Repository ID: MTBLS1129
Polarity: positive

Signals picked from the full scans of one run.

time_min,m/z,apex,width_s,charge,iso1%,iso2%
0.42,204.997,1.1e4,8,-,-,-
0.42,161.980,8.5e3,8,1,14,-
0.42,193.930,7.9e3,9,-,-,-
0.42,130.526,5.3e3,8,-,-,-
0.42,141.000,4.8e3,4,-,-,-
0.42,179.991,4.4e3,9,-,-,-
0.43,136.932,2.3e4,9,-,-,-
0.43,296.067,5.6e3,4,-,-,-
0.43,344.033,3.7e3,5,-,-,-
0.43,272.568,3.6e3,5,-,-,-
0.43,229.152,3.5e3,5,-,-,-
0.44,169.036,3.9e3,3,-,-,-
0.44,163.970,3.5e3,8,-,-,-
0.46,188.176,4.0e3,8,-,-,-
0.46,195.969,1.9e4,9,-,-,-
0.46,223.965,4.8e3,8,-,-,-
0.46,139.532,4.4e3,9,-,-,-
0.47,218.983,1.3e4,8,-,-,-
0.47,270.952,7.4e3,2,-,-,-
0.47,646.045,7.0e3,5,1,20,8
0.47,232.013,3.5e3,3,-,-,-
0.48,172.977,5.4e3,5,-,-,-
0.49,203.224,7.0e3,6,-,-,-
0.49,151.037,3.8e3,8,-,-,-
0.49,112.978,3.7e3,7,-,-,-
0.51,123.040,4.5e3,6,-,-,-
0.51,112.007,4.3e3,5,-,-,-
0.51,128.951,1.7e4,8,-,-,-
0.52,110.009,1.8e4,7,-,-,-
0.52,156.042,6.1e3,7,-,-,-
0.52,159.968,5.6e3,5,-,-,-
0.52,146.028,5.5e3,4,-,-,-
0.52,277.103,5.3e3,2,-,-,-
0.52,154.991,4.5e3,7,-,-,-
0.52,192.033,3.6e3,3,-,-,-
0.52,316.104,3.4e3,3,-,-,-
0.52,139.018,3.4e3,5,-,-,-
0.52,241.981,3.2e4,2,-,-,-
0.52,88.953,2.4e4,1,-,-,-
0.52,88.022,1.0e4,1,-,-,-
0.52,280.097,7.1e3,2,-,-,-
0.53,136.062,2.1e4,2,-,-,-
0.53,160.133,1.8e4,2,1,7,-
0.53,217.068,8.7e3,2,-,-,-
0.53,125.070,8.3e3,3,-,-,-
0.53,202.039,4.8e3,3,-,-,-
0.53,427.091,4.1e3,4,-,-,-
0.53,653.103,3.7e3,2,-,-,-
0.53,182.986,3.6e3,6,-,-,-
0.54,282.047,2.1e4,2,-,-,-
0.54,327.065,1.9e4,2,-,-,-
0.54,434.118,1.9e4,2,2,33,-
0.54,484.116,1.8e4,2,-,-,-
0.54,266.073,1.7e4,2,-,-,-
0.54,851.259,9.0e3,2,1,32,-
0.54,242.559,5.6e3,2,-,-,-
0.54,534.121,4.5e3,1,-,-,-
0.54,689.210,4.2e3,2,-,-,-
0.54,196.983,3.4e3,2,-,-,-
0.54,112.050,3.0e4,2,-,-,-
0.54,186.112,2.0e4,2,-,-,-
0.54,113.034,1.8e4,1,-,-,-
0.54,499.115,1.0e4,2,1,18,10
0.54,543.130,1.0e4,2,1,23,13
0.54,324.058,9.6e3,1,-,-,-
0.54,361.183,8.0e3,2,1,18,-
0.54,507.156,7.5e3,2,2,59,-
0.54,228.081,6.2e3,1,-,-,-
0.54,346.036,5.3e3,2,-,-,-
0.54,254.001,4.3e3,3,-,-,-
0.54,362.008,4.2e3,3,-,-,-
0.54,250.061,4.0e3,2,-,-,-
0.54,121.038,3.7e3,2,-,-,-
0.55,192.159,2.1e4,2,-,-,-
0.55,588.182,7.3e3,2,2,59,-
0.55,262.130,5.2e3,1,-,-,-
0.55,174.149,3.6e3,2,-,-,-
0.55,174.001,3.5e3,3,-,-,-
0.55,110.012,3.4e4,2,-,-,-
0.55,237.027,3.2e4,3,-,-,-
0.55,201.007,3.2e4,2,-,-,-
0.55,152.002,2.8e4,3,1,6,-
0.55,226.961,2.5e4,3,-,-,-
0.55,170.013,2.5e4,3,1,5,-
0.55,110.975,2.3e4,3,-,-,-
0.55,309.049,1.7e4,2,1,10,-
0.55,136.024,1.6e4,2,-,-,-
0.55,119.018,1.4e4,2,-,-,-
0.55,236.073,1.3e4,10,-,-,-
0.55,218.049,1.2e4,3,-,-,-
0.55,241.000,1.0e4,2,-,-,-
0.55,173.012,7.3e3,2,-,-,-
0.55,155.029,6.8e3,1,-,-,-
0.55,316.990,6.1e3,3,-,-,-
0.55,260.043,5.3e3,3,-,-,-
0.55,249.046,4.5e3,6,-,-,-
0.55,191.981,4.2e3,3,-,-,-
0.55,293.071,4.0e3,2,-,-,-
0.56,113.963,2.9e4,155,-,-,-
0.56,297.015,7.3e3,2,-,-,-
0.56,154.034,6.7e3,3,-,-,-
0.56,252.988,5.1e3,2,-,-,-
0.56,244.971,4.5e3,4,-,-,-
0.56,144.101,4.2e3,3,-,-,-
0.56,183.007,4.0e3,3,-,-,-
0.56,315.022,3.9e3,2,-,-,-
0.56,180.543,3.8e3,3,-,-,-
0.56,146.995,3.7e3,3,-,-,-
0.56,156.037,3.4e3,2,-,-,-
0.56,188.022,2.2e4,3,-,-,-
0.56,204.380,1.1e4,1,-,-,-
0.56,145.050,9.9e3,2,-,-,-
0.56,185.028,3.6e3,2,-,-,-
0.56,459.009,3.4e3,3,-,-,-
0.57,134.117,2.4e4,2,-,-,-
0.57,346.997,1.8e4,3,-,-,-
0.57,393.001,6.1e3,3,-,-,-
0.57,158.505,5.1e3,3,-,-,-
0.57,167.509,4.5e3,3,-,-,-
0.57,377.022,4.0e3,3,1,26,30
0.57,677.198,1.0e4,4,2,60,-
0.57,302.967,8.3e3,4,-,-,-
0.57,96.044,7.5e3,2,-,-,-
0.58,150.058,2.5e4,3,-,-,-
0.59,265.023,2.5e4,5,-,-,-
0.59,324.046,5.0e3,2,1,17,-
0.60,110.034,2.0e4,1,-,-,-
0.60,193.002,1.7e4,3,-,-,-
0.60,205.021,1.5e4,3,-,-,-
0.60,137.891,7.1e3,1,-,-,-
0.60,308.089,6.9e3,5,-,-,-
0.60,156.020,5.1e3,1,-,-,-
0.60,311.031,5.0e3,3,-,-,-
0.60,239.006,4.9e3,4,-,-,-
0.60,120.019,4.8e3,3,-,-,-
0.60,300.007,4.7e3,3,-,-,-
0.60,216.017,3.4e3,4,-,-,-
0.60,237.989,1.3e4,3,-,-,-
0.60,272.967,1.3e4,3,-,-,-
0.60,357.036,8.4e3,2,1,20,-
0.60,117.519,7.8e3,3,-,-,-
0.60,295.065,7.4e3,3,-,-,-
0.60,374.026,7.2e3,2,-,-,-
0.60,409.000,6.8e3,2,-,-,-
0.60,108.514,5.7e3,3,-,-,-
0.61,234.134,1.5e4,3,1,10,-
0.61,203.222,3.4e3,6,1,14,-
0.62,139.986,4.2e3,7,-,-,-
0.63,258.946,5.5e3,5,-,-,-
0.63,272.065,4.9e3,5,-,-,-
0.63,347.022,4.8e3,3,-,-,-
0.64,229.152,8.8e3,3,-,-,-
0.64,404.014,5.5e3,9,1,23,-
0.64,229.155,7.8e3,4,-,-,-
0.65,758.220,3.4e3,7,2,61,-
0.65,165.046,4.0e3,6,-,-,-
0.66,282.119,1.6e4,3,1,13,-
0.67,150.077,5.4e3,3,-,-,-
0.67,405.209,5.3e3,3,-,-,-
0.68,136.014,2.8e4,3,-,-,-
0.68,158.154,6.0e3,3,-,-,-
0.68,278.020,5.6e3,4,-,-,-
0.68,288.962,5.1e3,3,-,-,-
0.68,221.014,4.9e3,2,-,-,-
0.68,172.013,4.0e3,2,2,24,-
0.68,116.511,3.4e3,3,-,-,-
0.68,154.041,2.1e4,3,-,-,-
0.68,130.050,8.6e3,5,-,-,-
0.68,255.006,6.7e3,3,-,-,-
0.68,250.025,6.5e3,3,-,-,-
0.68,232.013,6.0e3,4,-,-,-
0.68,125.516,5.2e3,4,-,-,-
0.68,223.029,4.3e3,2,2,18,-
0.68,343.022,3.7e3,3,-,-,-
0.68,320.944,3.7e3,4,-,-,-
0.68,296.027,3.6e3,3,-,-,-
0.68,269.529,3.3e3,2,-,-,-
0.69,316.103,6.2e3,3,1,16,-
0.69,290.135,6.1e3,4,-,-,-
0.69,255.003,6.0e3,3,-,-,-
0.69,390.071,5.0e3,4,1,12,-
0.70,334.113,5.9e3,4,-,-,-
0.70,156.041,5.5e3,14,-,-,-
0.70,374.102,3.8e3,5,1,17,-
0.70,326.058,6.4e3,14,-,-,-
0.71,194.152,5.0e3,39,-,-,-
0.72,258.946,3.5e3,4,-,-,-
0.73,227.066,4.5e3,6,-,-,-
0.73,218.980,4.6e3,10,-,-,-
0.74,128.951,1.8e4,201,-,-,-
0.74,182.985,4.1e3,13,-,-,-
0.75,255.945,4.8e3,3,-,-,-
0.76,203.034,4.7e3,10,-,-,-
0.80,218.980,4.4e3,3,-,-,-
0.82,181.025,5.7e3,4,-,-,-
0.82,172.036,4.0e3,5,-,-,-
0.83,152.056,2.2e4,9,-,-,-
0.83,203.007,1.1e4,4,-,-,-
0.83,314.051,4.1e3,8,-,-,-
0.83,364.068,3.5e3,3,-,-,-
